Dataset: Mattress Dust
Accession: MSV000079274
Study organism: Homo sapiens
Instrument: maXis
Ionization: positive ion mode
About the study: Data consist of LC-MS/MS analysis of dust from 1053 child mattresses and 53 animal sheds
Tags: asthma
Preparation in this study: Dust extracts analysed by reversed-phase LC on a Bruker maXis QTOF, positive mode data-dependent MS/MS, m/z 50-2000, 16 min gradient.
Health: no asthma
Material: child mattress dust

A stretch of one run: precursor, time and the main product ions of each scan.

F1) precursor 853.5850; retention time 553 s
++++ [>60%]	853.584
+ [<5%]	808.002

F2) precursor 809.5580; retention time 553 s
++++ [>60%]	809.557
++ [5-25%]	427.209

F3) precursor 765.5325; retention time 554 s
++++ [>60%]	765.531

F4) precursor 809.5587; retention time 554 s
++++ [>60%]	809.558
+ [<5%]	427.212

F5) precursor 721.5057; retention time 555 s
++++ [>60%]	721.506
+ [<5%]	309.280

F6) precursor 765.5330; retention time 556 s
++++ [>60%]	765.531

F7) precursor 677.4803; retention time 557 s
++++ [>60%]	677.480
+ [<5%]	311.293

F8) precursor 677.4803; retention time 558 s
++++ [>60%]	677.480

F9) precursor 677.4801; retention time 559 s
++++ [>60%]	677.480
+ [<5%]	471.245

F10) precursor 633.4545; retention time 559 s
++++ [>60%]	633.454

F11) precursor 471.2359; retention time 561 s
++++ [>60%]	471.237
++ [5-25%]	142.940
+ [<5%]	353.344 / 391.279

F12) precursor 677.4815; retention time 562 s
++++ [>60%]	677.480
+ [<5%]	677.378

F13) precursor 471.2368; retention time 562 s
++++ [>60%]	471.236
++ [5-25%]	142.939 / 391.284
+ [<5%]	339.329 / 353.338

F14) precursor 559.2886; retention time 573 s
++++ [>60%]	559.288
++ [5-25%]	439.338
+ [<5%]	142.941 / 440.344 / 479.338

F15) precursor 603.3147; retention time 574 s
++++ [>60%]	603.313
++ [5-25%]	483.363
+ [<5%]	142.940 / 484.367 / 523.356

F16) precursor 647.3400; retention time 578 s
++++ [>60%]	647.341
+ [<5%]	527.390 / 528.394

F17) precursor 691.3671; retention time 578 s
++++ [>60%]	691.367
++ [5-25%]	691.498

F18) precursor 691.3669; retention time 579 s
++++ [>60%]	691.366
+ [<5%]	571.419

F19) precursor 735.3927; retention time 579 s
++++ [>60%]	735.392
+ [<5%]	616.446

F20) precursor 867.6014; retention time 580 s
++++ [>60%]	867.600
+ [<5%]	766.528

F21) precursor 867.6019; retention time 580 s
++++ [>60%]	867.600
+++ [25-60%]	867.470

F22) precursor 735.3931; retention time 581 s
++++ [>60%]	735.392
++ [5-25%]	133.086
+ [<5%]	377.216 / 421.238

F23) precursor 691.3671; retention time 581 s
++++ [>60%]	691.367
+ [<5%]	571.425

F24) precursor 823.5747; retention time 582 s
++++ [>60%]	823.575
+ [<5%]	738.464

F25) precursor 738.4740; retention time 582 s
++++ [>60%]	738.474
+++ [25-60%]	735.389 / 735.520 / 736.521
++ [5-25%]	177.115 / 736.395
+ [<5%]	133.085 / 144.080 / 188.106 / 377.215

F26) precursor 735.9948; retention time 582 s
++++ [>60%]	133.086
+++ [25-60%]	144.078 / 166.091 / 177.114 / 188.104 / 210.116 / 265.167 / 377.215 / 733.507

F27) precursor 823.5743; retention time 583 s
++++ [>60%]	823.573
++ [5-25%]	823.445

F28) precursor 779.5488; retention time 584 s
++++ [>60%]	779.547
+ [<5%]	184.073 / 777.482

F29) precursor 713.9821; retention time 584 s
++++ [>60%]	133.086 / 144.078 / 177.112
+++ [25-60%]	166.091 / 188.102 / 221.144 / 633.453
++ [5-25%]	421.241

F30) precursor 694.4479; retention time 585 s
++++ [>60%]	694.446
+++ [25-60%]	691.495
++ [5-25%]	692.500
+ [<5%]	133.088 / 144.080 / 177.113 / 188.105 / 199.094 / 283.263 / 377.213 / 421.234 / 501.339

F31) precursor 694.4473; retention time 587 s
++++ [>60%]	694.446
+++ [25-60%]	691.496 / 692.498
+ [<5%]	133.085 / 166.090 / 188.102 / 210.116 / 283.262 / 311.293 / 333.193 / 377.214

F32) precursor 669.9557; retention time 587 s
++++ [>60%]	133.086 / 144.076
+++ [25-60%]	166.090 / 177.113 / 188.102 / 283.261 / 377.215
++ [5-25%]	124.080 / 284.263 / 333.189 / 441.314 / 443.301

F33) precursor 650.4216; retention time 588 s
++++ [>60%]	650.419
+++ [25-60%]	647.470 / 648.472
+ [<5%]	133.086 / 144.078 / 177.111 / 210.113 / 232.136 / 283.263 / 333.192 / 421.236

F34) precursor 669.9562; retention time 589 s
++++ [>60%]	283.263
+++ [25-60%]	133.085 / 177.111 / 284.264
++ [5-25%]	144.076 / 166.091 / 210.116 / 221.135 / 333.188 / 421.236

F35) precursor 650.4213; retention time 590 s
++++ [>60%]	647.469 / 650.420
+++ [25-60%]	648.474
+ [<5%]	133.088 / 144.076 / 177.111 / 255.230 / 283.264 / 377.214

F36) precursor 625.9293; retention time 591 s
++++ [>60%]	133.087 / 283.263
+++ [25-60%]	144.077 / 166.090 / 177.112 / 284.267
++ [5-25%]	188.101 / 241.179 / 255.232 / 289.162 / 311.297 / 377.213 / 421.239

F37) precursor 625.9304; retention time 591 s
++++ [>60%]	283.263
+++ [25-60%]	133.087 / 177.113
++ [5-25%]	144.076 / 155.097 / 166.092 / 188.102 / 221.138 / 241.178 / 243.117 / 284.267 / 311.303 / 333.189 / 377.217 / 421.238 / 465.270

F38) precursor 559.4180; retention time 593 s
++++ [>60%]	559.418
+ [<5%]	557.358

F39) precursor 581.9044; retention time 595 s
++++ [>60%]	283.263
+++ [25-60%]	133.087 / 177.112
++ [5-25%]	144.077 / 166.089 / 188.108 / 284.264 / 289.167 / 333.186 / 377.210 / 421.240 / 471.326 / 569.320

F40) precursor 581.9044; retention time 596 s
++++ [>60%]	144.078 / 283.261
+++ [25-60%]	133.086 / 166.090 / 177.112 / 333.186 / 377.214 / 463.246
++ [5-25%]	421.240

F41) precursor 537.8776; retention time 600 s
++++ [>60%]	479.349 / 497.276
+++ [25-60%]	133.086 / 177.112 / 480.354
++ [5-25%]	144.079 / 166.087 / 498.285

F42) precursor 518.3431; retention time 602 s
++++ [>60%]	518.342
++ [5-25%]	515.389 / 516.393
+ [<5%]	133.089 / 144.076 / 377.215

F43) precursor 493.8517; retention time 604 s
++++ [>60%]	177.112
+++ [25-60%]	133.088 / 144.077 / 421.240 / 481.257

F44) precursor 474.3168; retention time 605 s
++++ [>60%]	474.316
+++ [25-60%]	471.367
++ [5-25%]	177.115 / 251.041 / 307.115 / 472.371

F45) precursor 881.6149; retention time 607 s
++++ [>60%]	881.615
+ [<5%]	133.089

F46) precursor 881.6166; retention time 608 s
++++ [>60%]	881.617

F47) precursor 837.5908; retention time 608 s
++++ [>60%]	837.590

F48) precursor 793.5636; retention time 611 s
++++ [>60%]	793.563

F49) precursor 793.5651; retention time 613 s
++++ [>60%]	793.563

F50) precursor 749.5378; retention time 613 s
++++ [>60%]	749.538

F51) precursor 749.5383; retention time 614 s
++++ [>60%]	749.538
